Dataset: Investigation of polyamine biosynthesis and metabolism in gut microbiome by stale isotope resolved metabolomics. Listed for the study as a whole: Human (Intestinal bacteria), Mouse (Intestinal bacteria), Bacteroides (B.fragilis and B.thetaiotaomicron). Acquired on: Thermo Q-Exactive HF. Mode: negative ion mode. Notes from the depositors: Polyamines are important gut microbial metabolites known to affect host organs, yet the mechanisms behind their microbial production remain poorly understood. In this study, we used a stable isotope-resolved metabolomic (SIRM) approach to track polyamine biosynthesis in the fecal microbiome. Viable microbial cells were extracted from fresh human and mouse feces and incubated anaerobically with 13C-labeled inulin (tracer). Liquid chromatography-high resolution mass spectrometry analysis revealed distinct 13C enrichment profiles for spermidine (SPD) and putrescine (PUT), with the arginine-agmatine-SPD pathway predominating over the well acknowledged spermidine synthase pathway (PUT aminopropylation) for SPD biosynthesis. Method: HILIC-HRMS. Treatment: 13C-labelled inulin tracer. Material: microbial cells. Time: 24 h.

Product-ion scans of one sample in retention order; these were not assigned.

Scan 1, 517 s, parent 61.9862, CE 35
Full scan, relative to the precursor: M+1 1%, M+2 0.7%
m/z I(rel)
51.9429 1
61.9863 100

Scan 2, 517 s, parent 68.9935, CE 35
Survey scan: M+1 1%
m/z I(rel)
50.0015 1
68.9936 100

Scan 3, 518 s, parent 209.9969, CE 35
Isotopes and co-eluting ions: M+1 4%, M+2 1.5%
m/z I(rel)
67.0847 11
68.9937 100
68.9967 16
104.9934 24
121.0275 19
166.0520 96
166.9718 12
166.9911 49

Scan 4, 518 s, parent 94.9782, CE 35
m/z I(rel)
76.9678 78
77.9672 2
94.9783 100

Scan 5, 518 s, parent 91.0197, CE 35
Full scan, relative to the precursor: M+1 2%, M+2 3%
m/z I(rel)
59.9653 5
74.9885 100
75.9599 4
75.9880 4
91.0197 30

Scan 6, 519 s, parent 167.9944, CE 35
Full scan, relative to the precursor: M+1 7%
m/z I(rel)
68.9936 100
69.9969 3

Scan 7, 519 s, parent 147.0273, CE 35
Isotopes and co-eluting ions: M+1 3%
m/z I(rel)
57.0325 6
85.0272 12
101.0221 7
102.0537 100
103.0378 8
103.0492 11
103.0570 17
104.0604 11
128.0328 50
129.0169 35
129.0366 8
130.0204 2
130.0392 11
147.0274 7

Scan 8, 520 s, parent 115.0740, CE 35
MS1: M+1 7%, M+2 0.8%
m/z I(rel)
51.9386 1
57.9321 1
59.0117 1
71.0117 14
71.0480 1
83.0116 24
84.0151 1
115.0740 100

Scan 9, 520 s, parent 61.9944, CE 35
m/z I(rel)
60.9911 100
61.9863 66

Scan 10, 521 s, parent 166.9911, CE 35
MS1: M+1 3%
m/z I(rel)
68.9936 100
166.9911 6

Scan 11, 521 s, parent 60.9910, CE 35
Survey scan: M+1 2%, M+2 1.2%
m/z I(rel)
60.9911 100

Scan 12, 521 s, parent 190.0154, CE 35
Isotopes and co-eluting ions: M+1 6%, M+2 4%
m/z I(rel)
58.9941 100
59.9975 2
61.0185 4
90.9839 2
102.0536 8
103.0490 11
112.0379 10
120.0432 4
128.0329 9
145.0958 6
146.0256 42
146.0712 3
172.0498 2
190.0154 27

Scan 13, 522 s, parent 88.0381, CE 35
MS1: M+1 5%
m/z I(rel)
87.0428 12
88.0381 100

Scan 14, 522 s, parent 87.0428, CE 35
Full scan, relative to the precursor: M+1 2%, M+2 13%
m/z I(rel)
53.9779 2
58.0627 2
87.0429 100

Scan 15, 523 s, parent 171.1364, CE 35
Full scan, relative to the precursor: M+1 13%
m/z I(rel)
78.9568 6
86.0587 1
96.9576 2
127.0740 8
128.0327 2
171.1365 100

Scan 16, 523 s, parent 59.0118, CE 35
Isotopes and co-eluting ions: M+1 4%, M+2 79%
m/z I(rel)
57.9736 1
59.0118 100

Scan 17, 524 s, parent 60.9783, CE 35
m/z I(rel)
60.9911 100

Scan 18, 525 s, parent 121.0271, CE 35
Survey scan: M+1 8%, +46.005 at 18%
m/z I(rel)
93.0323 100
94.0356 7
121.0271 40

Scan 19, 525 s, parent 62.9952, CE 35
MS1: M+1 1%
m/z I(rel)
61.9863 100
62.9833 1
62.9953 6

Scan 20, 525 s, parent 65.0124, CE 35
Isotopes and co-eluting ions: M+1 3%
m/z I(rel)
63.9906 1
64.0046 1
65.0124 100

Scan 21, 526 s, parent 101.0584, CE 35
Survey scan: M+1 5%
m/z I(rel)
56.9938 8
60.9910 3
101.0584 100

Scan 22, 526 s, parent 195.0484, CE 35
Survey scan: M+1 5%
m/z I(rel)
57.0323 6
59.0118 14
71.0115 6
72.9908 4
75.0065 100
85.0273 8
87.0064 20
89.0221 7
99.0064 14
129.0168 55
130.0199 4
159.0272 5
177.0381 7
195.0485 92

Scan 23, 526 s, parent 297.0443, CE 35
m/z I(rel)
74.9883 4
92.9989 3
149.0071 85
150.0064 7
223.0254 5
264.9820 46
265.9816 8
281.0133 24
282.0141 5
282.9922 10
297.0445 100

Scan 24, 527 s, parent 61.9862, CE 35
m/z I(rel)
60.9911 100
61.9863 69

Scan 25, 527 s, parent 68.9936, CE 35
m/z I(rel)
50.0017 1
68.9936 100

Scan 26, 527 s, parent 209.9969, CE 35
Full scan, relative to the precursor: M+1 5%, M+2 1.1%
m/z I(rel)
54.9114 8
68.9935 52
93.8911 11
121.0274 12
143.0206 11
166.0518 100
166.9707 17
166.9916 43

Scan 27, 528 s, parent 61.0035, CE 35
m/z I(rel)
60.9911 100

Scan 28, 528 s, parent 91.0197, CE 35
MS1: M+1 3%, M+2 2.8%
m/z I(rel)
59.9653 5
74.9886 100
75.9600 4
75.9881 4
91.0198 26

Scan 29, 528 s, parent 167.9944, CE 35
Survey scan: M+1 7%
m/z I(rel)
68.9936 100
69.9969 3

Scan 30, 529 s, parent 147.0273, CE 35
m/z I(rel)
85.0272 7
101.0219 5
102.0537 100
103.0377 2
103.0497 3
103.0570 16
104.0604 9
128.0329 51
129.0170 22
129.0368 6
130.0395 8
147.0274 5

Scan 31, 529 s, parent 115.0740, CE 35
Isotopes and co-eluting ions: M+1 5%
m/z I(rel)
59.0118 1
71.0117 14
83.0116 23
88.0380 1
115.0741 100

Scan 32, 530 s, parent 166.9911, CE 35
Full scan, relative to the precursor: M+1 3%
m/z I(rel)
68.9936 100
166.9912 6

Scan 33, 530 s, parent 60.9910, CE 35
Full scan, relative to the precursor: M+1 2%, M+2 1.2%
m/z I(rel)
60.9911 100

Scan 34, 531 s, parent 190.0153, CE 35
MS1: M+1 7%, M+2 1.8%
m/z I(rel)
58.9940 100
60.0345 5
61.0185 13
102.0537 35
102.0813 9
103.0489 12
112.0378 13
120.0433 10
128.0329 35
145.0957 22
146.0257 39
146.0709 13
172.0508 8
190.0155 26

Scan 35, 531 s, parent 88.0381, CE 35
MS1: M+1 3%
m/z I(rel)
70.0784 1
71.0116 1
88.0381 100

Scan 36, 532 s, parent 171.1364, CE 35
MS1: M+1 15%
m/z I(rel)
57.9735 1
78.9568 6
96.9574 3
127.0740 8
128.0327 2
171.1366 100

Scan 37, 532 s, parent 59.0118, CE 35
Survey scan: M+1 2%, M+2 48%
m/z I(rel)
57.9737 1
59.0118 100

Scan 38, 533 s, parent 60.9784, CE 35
m/z I(rel)
60.9911 100

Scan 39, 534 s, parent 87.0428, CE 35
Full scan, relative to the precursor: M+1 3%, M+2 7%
m/z I(rel)
52.6461 2
58.6994 2
67.3686 3
75.6713 3
87.0429 100

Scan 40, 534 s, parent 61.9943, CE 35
m/z I(rel)
60.9911 100
61.9863 65

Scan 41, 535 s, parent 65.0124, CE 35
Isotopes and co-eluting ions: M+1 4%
m/z I(rel)
64.0045 2
65.0124 100

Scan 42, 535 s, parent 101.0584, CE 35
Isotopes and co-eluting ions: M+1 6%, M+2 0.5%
m/z I(rel)
56.9938 7
60.9910 3
97.0914 1
101.0585 100

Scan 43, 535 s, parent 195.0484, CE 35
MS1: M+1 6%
m/z I(rel)
57.0326 7
59.0118 16
71.0117 10
72.9910 8
75.0065 100
85.0272 8
87.0064 19
89.0221 9
99.0063 15
129.0169 59
130.0199 2
159.0271 5
177.0379 7
195.0486 92

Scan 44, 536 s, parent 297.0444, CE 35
m/z I(rel)
74.9885 4
92.9989 3
149.0071 95
150.0060 6
223.0264 4
264.9821 56
265.9820 10
281.0135 30
282.0139 4
282.9926 7
297.0445 100

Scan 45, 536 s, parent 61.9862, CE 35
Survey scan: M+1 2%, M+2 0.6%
m/z I(rel)
60.9911 100
61.9863 70

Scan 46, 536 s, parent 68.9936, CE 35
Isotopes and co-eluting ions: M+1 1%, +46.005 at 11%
m/z I(rel)
50.0017 1
68.9936 100

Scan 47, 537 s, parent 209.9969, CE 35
m/z I(rel)
68.9936 76
79.9549 10
88.9679 12
104.9932 39
120.0103 18
121.0272 39
142.9902 13
161.9947 10
166.0518 100
166.9913 50
170.9854 12

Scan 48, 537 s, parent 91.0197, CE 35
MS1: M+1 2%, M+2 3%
m/z I(rel)
59.9652 5
74.9886 100
75.9600 6
75.9881 3
91.0198 32

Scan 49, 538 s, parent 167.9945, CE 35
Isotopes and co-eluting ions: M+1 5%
m/z I(rel)
68.9936 100
69.9969 3

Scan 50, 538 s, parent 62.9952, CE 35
m/z I(rel)
61.9863 100
62.9834 1
62.9953 6

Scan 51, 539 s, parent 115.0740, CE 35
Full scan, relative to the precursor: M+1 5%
m/z I(rel)
59.0118 1
71.0117 16
83.0116 25
115.0741 100

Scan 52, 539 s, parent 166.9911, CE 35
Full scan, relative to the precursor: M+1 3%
m/z I(rel)
68.9936 100
166.9911 6

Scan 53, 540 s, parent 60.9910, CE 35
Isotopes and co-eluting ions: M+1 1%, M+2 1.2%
m/z I(rel)
60.9911 100

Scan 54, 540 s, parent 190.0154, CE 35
m/z I(rel)
58.9941 100
60.0346 7
61.0185 17
102.0537 55
102.0811 16
103.0490 13
112.0379 12
120.0431 8
128.0329 52
145.0959 25
146.0257 36
146.0708 23
172.0498 12
190.0154 27

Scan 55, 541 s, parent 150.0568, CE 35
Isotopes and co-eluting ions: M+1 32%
m/z I(rel)
104.0603 3
105.0637 100
106.0671 49
131.0433 3
132.0463 59
133.0497 19
150.0568 37

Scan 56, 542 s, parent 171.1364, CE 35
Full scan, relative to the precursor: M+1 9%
m/z I(rel)
57.9737 2
78.9569 4
96.9578 3
127.0741 7
128.0330 4
128.0775 1
171.1366 100

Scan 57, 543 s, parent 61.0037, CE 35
m/z I(rel)
60.9911 100

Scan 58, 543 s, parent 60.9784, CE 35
m/z I(rel)
60.9910 100

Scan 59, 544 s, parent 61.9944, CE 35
m/z I(rel)
60.9911 100
61.9863 55

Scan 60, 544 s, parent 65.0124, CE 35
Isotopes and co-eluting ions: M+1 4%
m/z I(rel)
63.9904 1
64.0046 1
65.0124 100

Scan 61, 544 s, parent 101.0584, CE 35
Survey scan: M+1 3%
m/z I(rel)
56.9938 7
60.9911 3
101.0585 100

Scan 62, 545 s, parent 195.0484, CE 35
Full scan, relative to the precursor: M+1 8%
m/z I(rel)
59.0118 14
61.0183 5
71.0117 9
72.9910 7
75.0065 91
85.0270 7
87.0065 19
89.0223 9
99.0064 10
106.0671 8
129.0169 56
133.0497 8
177.0376 6
195.0485 100

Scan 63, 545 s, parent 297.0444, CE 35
m/z I(rel)
74.0047 2
74.9883 3
92.9989 4
100.0382 2
149.0071 100
150.0066 7
178.0152 3
223.0255 5
264.9821 57
265.9832 9
281.0134 25
282.0136 5
282.9926 9
297.0446 87

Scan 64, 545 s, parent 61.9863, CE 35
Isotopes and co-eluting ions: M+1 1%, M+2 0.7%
m/z I(rel)
60.9911 100
61.9863 60

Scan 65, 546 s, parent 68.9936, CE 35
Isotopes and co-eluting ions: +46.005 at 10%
m/z I(rel)
64.9099 1
68.9936 100

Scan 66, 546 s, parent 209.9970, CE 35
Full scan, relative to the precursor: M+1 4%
m/z I(rel)
68.9934 100
72.9916 13
88.9677 25
104.9933 31
120.0097 35
121.0274 23
166.0520 84
166.9715 29
166.9912 73
170.9847 20

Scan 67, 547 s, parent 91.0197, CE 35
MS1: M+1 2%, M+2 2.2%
m/z I(rel)
59.9652 6
74.9885 100
75.9599 6
75.9883 3
91.0198 31

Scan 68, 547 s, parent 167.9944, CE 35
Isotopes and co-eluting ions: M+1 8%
m/z I(rel)
68.9936 100
69.9969 3

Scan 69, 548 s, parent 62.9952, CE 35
m/z I(rel)
61.9863 100
62.9833 1
62.9952 7

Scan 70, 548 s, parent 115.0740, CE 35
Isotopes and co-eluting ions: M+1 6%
m/z I(rel)
53.0666 1
59.0117 1
71.0117 18
71.0480 1
72.0150 1
83.0116 26
112.8542 1
115.0740 100

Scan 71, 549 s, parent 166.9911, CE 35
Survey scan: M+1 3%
m/z I(rel)
68.9936 100
166.9911 7

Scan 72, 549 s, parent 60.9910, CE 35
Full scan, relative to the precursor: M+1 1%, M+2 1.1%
m/z I(rel)
60.9911 100

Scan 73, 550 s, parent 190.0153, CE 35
m/z I(rel)
58.9941 100
60.0346 11
61.0185 22
102.0537 69
102.0811 21
112.0378 10
120.0431 7
128.0329 69
145.0958 10
146.0255 38
146.0429 8
146.0707 28
172.0501 19
190.0155 29

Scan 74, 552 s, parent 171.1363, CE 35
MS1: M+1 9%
m/z I(rel)
57.9737 17
58.9941 5
78.9567 5
86.0047 5
96.9576 2
103.0480 1
110.0044 3
127.0739 8
128.0330 6
128.9691 1
137.0154 3
155.9795 5
171.1366 100

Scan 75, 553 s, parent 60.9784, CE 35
m/z I(rel)
60.9910 100

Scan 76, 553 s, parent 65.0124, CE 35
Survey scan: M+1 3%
m/z I(rel)
63.9905 1
64.0046 2
65.0124 100

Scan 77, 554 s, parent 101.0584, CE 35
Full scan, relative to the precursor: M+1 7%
m/z I(rel)
56.9938 9
60.9909 3
71.0479 1
96.0983 1
101.0585 100

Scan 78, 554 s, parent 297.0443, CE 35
m/z I(rel)
74.0049 7
92.9986 4
100.0381 11
149.0070 100
150.0070 5
151.9818 4
178.0159 9
223.0262 5
264.9821 58
265.9821 8
281.0135 31
282.0136 4
282.9927 11
297.0445 95

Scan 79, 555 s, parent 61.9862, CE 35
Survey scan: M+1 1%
m/z I(rel)
60.9910 100
61.9863 68

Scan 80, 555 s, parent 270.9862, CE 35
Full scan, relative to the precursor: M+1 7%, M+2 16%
m/z I(rel)
64.9504 14
71.9890 3
74.0048 100
86.0225 28
105.9767 3
117.9944 5
120.0101 58
151.9821 29
183.9544 4

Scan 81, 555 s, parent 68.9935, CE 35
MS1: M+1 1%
m/z I(rel)
50.0015 1
50.9089 1
68.9936 100

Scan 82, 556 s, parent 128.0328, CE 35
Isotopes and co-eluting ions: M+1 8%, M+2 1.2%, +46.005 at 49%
m/z I(rel)
57.0326 1
64.0050 1
85.0272 9
85.0630 2
128.0329 100

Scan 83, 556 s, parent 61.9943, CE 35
m/z I(rel)
60.9911 100
61.9863 57

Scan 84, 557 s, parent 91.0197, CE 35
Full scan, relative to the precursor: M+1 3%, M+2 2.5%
m/z I(rel)
59.9652 5
74.9886 100
75.9600 6
75.9881 3
91.0198 30

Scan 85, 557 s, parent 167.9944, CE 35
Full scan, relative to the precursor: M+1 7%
m/z I(rel)
68.9936 100
69.9969 3

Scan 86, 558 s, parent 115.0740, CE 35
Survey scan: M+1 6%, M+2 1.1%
m/z I(rel)
54.9431 1
59.0117 1
71.0117 17
77.0890 1
83.0116 25
115.0740 100

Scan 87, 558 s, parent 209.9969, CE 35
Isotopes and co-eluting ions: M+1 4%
m/z I(rel)
56.9785 14
68.9935 86
79.9660 12
104.9935 58
120.0100 24
121.0267 23
123.0558 15
166.0519 100
166.9726 33
166.9918 70
170.9841 17

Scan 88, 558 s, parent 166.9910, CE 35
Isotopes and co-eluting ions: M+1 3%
m/z I(rel)
68.9936 100
166.9911 5

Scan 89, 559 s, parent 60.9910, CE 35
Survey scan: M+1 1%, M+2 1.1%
m/z I(rel)
60.9911 100

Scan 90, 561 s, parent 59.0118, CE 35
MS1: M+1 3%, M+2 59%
m/z I(rel)
57.9736 1
59.0118 100

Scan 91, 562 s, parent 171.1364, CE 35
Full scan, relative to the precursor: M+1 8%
m/z I(rel)
57.9737 10
58.9939 2
78.9569 5
86.0047 3
96.9579 3
110.0047 1
127.0740 7
128.0328 3
137.0154 2
155.9796 2
171.1365 100
